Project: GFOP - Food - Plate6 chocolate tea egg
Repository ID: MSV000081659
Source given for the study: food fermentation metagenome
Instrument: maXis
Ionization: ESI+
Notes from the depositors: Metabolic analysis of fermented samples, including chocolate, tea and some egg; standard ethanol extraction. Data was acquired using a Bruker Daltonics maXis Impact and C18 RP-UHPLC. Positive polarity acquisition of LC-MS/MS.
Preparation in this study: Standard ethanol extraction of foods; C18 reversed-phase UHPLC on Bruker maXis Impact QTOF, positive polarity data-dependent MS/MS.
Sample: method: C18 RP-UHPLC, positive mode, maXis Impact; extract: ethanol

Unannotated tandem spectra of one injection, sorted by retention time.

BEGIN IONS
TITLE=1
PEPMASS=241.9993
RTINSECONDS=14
144.982 27
162.993 96
163.993 20
164.991 30
190.988 77
192.985 21
200.974 24
218.983 100
219.984 20
220.983 31
END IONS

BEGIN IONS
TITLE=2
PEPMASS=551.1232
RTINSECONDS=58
135.044 12
145.027 8
163.039 100
164.040 10
195.087 11
273.027 4
393.047 6
411.058 14
429.071 19
447.078 4
END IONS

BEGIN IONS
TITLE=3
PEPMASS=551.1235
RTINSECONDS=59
135.044 8
145.028 9
163.038 100
164.041 10
195.089 13
333.031 3
365.058 3
393.050 5
411.059 11
429.071 18
END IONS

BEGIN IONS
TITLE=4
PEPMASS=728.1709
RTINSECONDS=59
163.038 74
164.042 10
185.021 7
197.041 4
215.052 14
355.102 7
359.073 4
377.084 100
378.088 12
429.073 3
END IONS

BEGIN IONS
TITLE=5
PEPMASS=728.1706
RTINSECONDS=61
145.027 3
163.039 82
164.041 5
185.019 7
215.053 15
355.105 6
359.079 4
377.085 100
378.087 11
383.096 5
END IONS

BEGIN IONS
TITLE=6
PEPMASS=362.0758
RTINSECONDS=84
135.044 8
137.059 11
145.028 6
163.038 100
164.043 10
269.031 7
279.019 6
287.042 9
311.043 9
END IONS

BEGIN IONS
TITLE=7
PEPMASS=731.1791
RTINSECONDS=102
359.075 6
377.085 11
539.117 5
557.123 6
685.170 14
713.171 13
714.173 11
731.179 100
END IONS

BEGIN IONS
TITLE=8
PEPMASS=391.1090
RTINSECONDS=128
135.044 4
138.064 10
143.000 3
145.027 3
161.012 2
163.039 15
195.087 100
196.091 10
273.026 6
287.067 6
END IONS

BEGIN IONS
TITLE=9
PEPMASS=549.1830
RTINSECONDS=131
138.066 3
163.038 26
164.042 3
195.087 100
196.090 10
END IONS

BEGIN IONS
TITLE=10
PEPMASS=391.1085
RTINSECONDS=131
135.043 4
138.065 13
145.028 2
163.039 15
195.087 100
196.091 9
255.015 3
267.037 2
273.027 5
287.064 5
END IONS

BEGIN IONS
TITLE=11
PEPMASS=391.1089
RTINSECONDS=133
135.044 4
138.065 12
161.010 4
163.038 21
195.088 100
196.090 12
249.027 4
273.029 7
287.066 8
389.178 5
END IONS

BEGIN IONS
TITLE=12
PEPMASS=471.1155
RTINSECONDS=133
135.042 10
145.028 14
163.038 100
164.042 11
195.085 9
255.020 6
273.027 17
411.059 12
429.067 16
469.132 25
END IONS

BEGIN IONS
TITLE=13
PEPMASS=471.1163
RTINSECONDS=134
135.042 7
145.026 9
163.039 100
164.043 13
195.087 9
231.017 6
249.027 9
273.027 11
429.074 15
469.132 21
END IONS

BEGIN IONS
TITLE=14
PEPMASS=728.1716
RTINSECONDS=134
163.039 21
164.042 2
215.053 2
355.102 4
359.076 2
374.076 2
377.084 100
378.087 12
429.070 1
585.111 2
END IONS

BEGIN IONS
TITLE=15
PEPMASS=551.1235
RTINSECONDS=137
135.043 3
138.062 2
145.027 2
163.038 55
164.044 6
165.043 2
195.087 100
196.092 11
411.063 4
429.069 4
END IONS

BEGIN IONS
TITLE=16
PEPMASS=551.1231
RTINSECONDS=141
135.042 3
145.029 6
163.039 100
164.042 8
195.087 42
196.091 3
273.028 4
393.047 6
411.062 8
429.070 17
END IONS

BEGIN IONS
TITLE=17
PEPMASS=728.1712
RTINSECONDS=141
163.038 69
164.042 6
185.020 3
215.053 5
355.101 4
359.073 4
377.084 100
378.089 12
429.073 5
585.113 4
END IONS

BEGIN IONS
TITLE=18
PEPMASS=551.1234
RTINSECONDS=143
135.044 6
145.028 4
163.038 100
164.041 8
195.088 32
196.088 4
393.050 4
411.062 9
429.072 16
447.079 4
END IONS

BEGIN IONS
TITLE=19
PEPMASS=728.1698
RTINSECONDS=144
163.038 66
164.042 5
185.019 3
197.043 4
215.051 5
355.102 5
359.072 4
377.084 100
378.090 12
429.070 3
END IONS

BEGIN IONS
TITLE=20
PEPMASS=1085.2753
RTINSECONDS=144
163.039 12
164.043 2
355.104 2
374.079 2
377.084 100
378.088 17
379.089 2
551.129 1
747.143 4
748.146 1
END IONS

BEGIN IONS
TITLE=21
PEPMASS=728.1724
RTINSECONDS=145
163.038 59
164.042 7
197.041 3
215.051 5
355.103 3
359.073 7
377.085 100
378.086 13
429.070 4
585.109 3
END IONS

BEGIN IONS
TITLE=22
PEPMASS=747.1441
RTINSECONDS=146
163.038 26
199.036 14
215.053 10
377.085 46
378.086 10
391.100 100
392.105 17
411.063 15
429.067 13
747.144 26
END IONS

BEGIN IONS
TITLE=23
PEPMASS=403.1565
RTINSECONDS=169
163.039 21
164.045 4
271.118 4
403.157 100
END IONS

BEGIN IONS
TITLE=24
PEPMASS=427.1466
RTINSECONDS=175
163.041 8
207.088 74
208.089 8
253.093 100
254.093 11
381.132 5
427.144 5
END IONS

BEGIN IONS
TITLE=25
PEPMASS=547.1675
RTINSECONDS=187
163.038 5
270.087 7
327.109 100
328.111 15
355.105 90
356.107 17
358.103 27
359.111 6
373.115 22
547.164 13
END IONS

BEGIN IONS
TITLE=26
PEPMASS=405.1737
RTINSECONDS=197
163.038 12
167.142 6
405.174 100
END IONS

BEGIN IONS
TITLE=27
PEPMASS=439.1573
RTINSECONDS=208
116.070 3
163.037 18
395.034 4
437.242 12
439.157 100
END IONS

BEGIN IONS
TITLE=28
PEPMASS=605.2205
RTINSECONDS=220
163.037 8
167.069 2
249.112 2
250.118 2
251.117 2
445.180 7
590.192 2
605.220 100
END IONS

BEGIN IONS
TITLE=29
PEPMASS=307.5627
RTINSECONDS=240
117.032 12
135.043 33
145.029 20
161.012 10
163.038 100
164.045 13
185.013 8
237.007 22
255.018 25
273.029 30
END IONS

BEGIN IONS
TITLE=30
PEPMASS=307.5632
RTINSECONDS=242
117.033 9
135.044 26
145.028 17
163.039 100
164.042 9
185.012 8
203.018 7
237.006 7
255.014 10
273.027 16
END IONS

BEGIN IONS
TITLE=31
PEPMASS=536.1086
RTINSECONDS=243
135.044 8
145.027 7
163.038 100
164.041 9
237.006 5
255.020 6
273.028 6
359.070 7
377.084 46
378.087 7
END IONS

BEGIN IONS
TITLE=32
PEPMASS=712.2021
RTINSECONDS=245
163.038 17
195.088 4
327.106 2
337.092 7
355.103 7
358.103 100
359.108 20
360.107 3
547.162 2
694.194 2
END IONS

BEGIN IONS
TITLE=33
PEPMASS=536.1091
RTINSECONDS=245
135.043 5
145.026 5
163.038 100
164.041 8
179.035 3
215.054 6
359.072 7
377.085 30
378.089 4
534.309 6
END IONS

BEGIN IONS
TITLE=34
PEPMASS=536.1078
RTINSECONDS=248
135.044 8
145.028 6
163.039 100
164.042 10
237.005 6
255.017 8
273.028 15
359.075 7
377.084 27
411.063 6
END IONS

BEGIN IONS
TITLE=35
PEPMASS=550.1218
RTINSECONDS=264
145.027 32
163.038 100
177.055 66
199.037 16
287.047 9
307.086 7
359.072 14
373.090 10
377.079 26
391.098 23
END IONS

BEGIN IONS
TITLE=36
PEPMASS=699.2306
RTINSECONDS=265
131.049 12
145.029 7
163.039 100
164.041 12
177.055 7
181.049 10
209.153 5
297.074 6
307.081 6
343.080 8
END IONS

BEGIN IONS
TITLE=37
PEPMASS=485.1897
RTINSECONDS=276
135.047 5
145.029 10
163.039 100
164.044 11
181.049 6
317.050 4
317.086 25
END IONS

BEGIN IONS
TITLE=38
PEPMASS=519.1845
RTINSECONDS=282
109.101 3
135.044 6
137.096 14
145.028 8
163.038 100
164.041 12
165.091 4
319.081 7
339.142 6
341.070 4
END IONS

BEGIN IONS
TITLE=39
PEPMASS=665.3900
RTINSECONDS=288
163.040 19
440.149 4
540.002 4
622.032 100
623.038 17
END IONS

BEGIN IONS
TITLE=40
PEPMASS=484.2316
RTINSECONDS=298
107.052 5
131.049 10
145.028 13
149.125 6
163.039 100
164.042 10
189.010 6
END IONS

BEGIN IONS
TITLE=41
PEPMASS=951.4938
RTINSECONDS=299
437.337 10
438.345 9
949.483 13
951.495 100
END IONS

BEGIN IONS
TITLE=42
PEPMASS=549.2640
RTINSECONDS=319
129.053 7
191.180 7
203.180 8
219.015 8
237.027 15
261.028 19
279.038 100
280.041 8
321.049 33
363.059 10
END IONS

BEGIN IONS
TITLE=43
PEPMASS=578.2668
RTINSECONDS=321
145.049 19
219.018 16
273.027 21
278.066 21
279.038 36
321.047 27
359.091 100
363.061 15
393.070 28
578.265 20
END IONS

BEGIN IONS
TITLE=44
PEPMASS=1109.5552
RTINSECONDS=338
127.038 3
157.048 5
175.059 24
176.063 4
439.357 5
440.361 4
1106.534 6
1107.044 7
1107.548 6
1109.552 100
END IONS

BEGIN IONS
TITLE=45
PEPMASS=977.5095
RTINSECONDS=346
157.049 8
175.059 28
176.063 5
439.360 6
815.455 3
974.497 12
975.001 15
975.500 10
976.004 5
977.508 100
END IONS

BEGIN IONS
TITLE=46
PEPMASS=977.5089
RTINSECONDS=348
157.051 6
175.060 20
176.065 5
439.359 5
975.504 4
977.510 100
END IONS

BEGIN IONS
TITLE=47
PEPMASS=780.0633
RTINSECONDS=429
146.981 100
184.073 75
504.346 22
577.518 41
578.528 12
599.500 74
600.504 22
637.554 11
723.493 69
724.498 17
END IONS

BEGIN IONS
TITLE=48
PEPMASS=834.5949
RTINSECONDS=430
146.981 5
184.072 100
185.075 8
504.344 8
575.502 8
578.264 7
649.515 11
773.509 9
832.583 12
834.596 13
END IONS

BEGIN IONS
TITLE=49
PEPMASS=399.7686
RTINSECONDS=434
124.999 6
163.014 14
184.072 11
216.976 5
313.206 8
321.208 10
331.215 25
339.220 100
340.221 14
357.232 38
END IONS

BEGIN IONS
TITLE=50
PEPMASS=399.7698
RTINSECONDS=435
124.999 11
163.015 22
184.072 8
313.204 8
321.207 16
331.214 29
339.221 100
340.223 26
357.232 42
358.230 9
END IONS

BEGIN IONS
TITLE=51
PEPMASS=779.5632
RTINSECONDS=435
146.980 99
184.072 100
478.327 21
504.344 26
577.522 46
578.523 16
599.503 84
600.501 27
723.492 76
724.499 27
END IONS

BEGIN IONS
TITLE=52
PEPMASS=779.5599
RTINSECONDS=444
146.982 100
184.072 75
504.346 20
577.518 46
578.522 18
599.503 71
600.505 23
723.494 90
724.494 24
779.564 11
END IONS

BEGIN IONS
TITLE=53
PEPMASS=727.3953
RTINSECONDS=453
171.102 5
184.072 100
189.112 11
227.127 40
245.139 27
313.274 35
314.274 10
453.138 5
483.369 14
484.374 6
END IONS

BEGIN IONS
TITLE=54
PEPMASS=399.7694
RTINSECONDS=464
86.096 8
124.999 14
163.016 19
184.072 10
321.207 16
331.217 27
339.221 100
340.222 23
357.231 39
358.234 8
END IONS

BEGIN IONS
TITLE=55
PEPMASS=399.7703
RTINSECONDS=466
125.000 12
163.015 15
184.071 10
313.206 16
321.210 14
331.214 25
339.220 100
340.224 27
357.230 39
358.232 12
END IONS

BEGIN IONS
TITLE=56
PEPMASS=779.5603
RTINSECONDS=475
146.981 100
184.073 67
478.329 13
504.347 18
577.520 48
578.521 18
599.502 68
600.507 19
723.495 77
724.497 25
END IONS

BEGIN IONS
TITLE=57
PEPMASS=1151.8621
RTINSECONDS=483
146.982 9
184.072 100
185.078 7
723.495 20
724.501 8
760.583 46
761.589 25
782.563 75
783.569 35
784.573 7
END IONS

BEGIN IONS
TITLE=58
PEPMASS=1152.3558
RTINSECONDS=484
146.982 13
184.073 100
599.502 11
723.493 19
724.503 6
760.586 58
761.590 24
782.567 75
783.569 37
784.574 7
END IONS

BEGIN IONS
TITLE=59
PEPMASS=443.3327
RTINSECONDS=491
331.210 5
339.224 10
443.335 100
END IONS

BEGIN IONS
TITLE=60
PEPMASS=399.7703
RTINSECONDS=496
124.999 15
163.014 24
184.074 8
313.206 11
321.209 19
331.216 26
339.219 100
340.222 26
357.232 45
358.234 9
END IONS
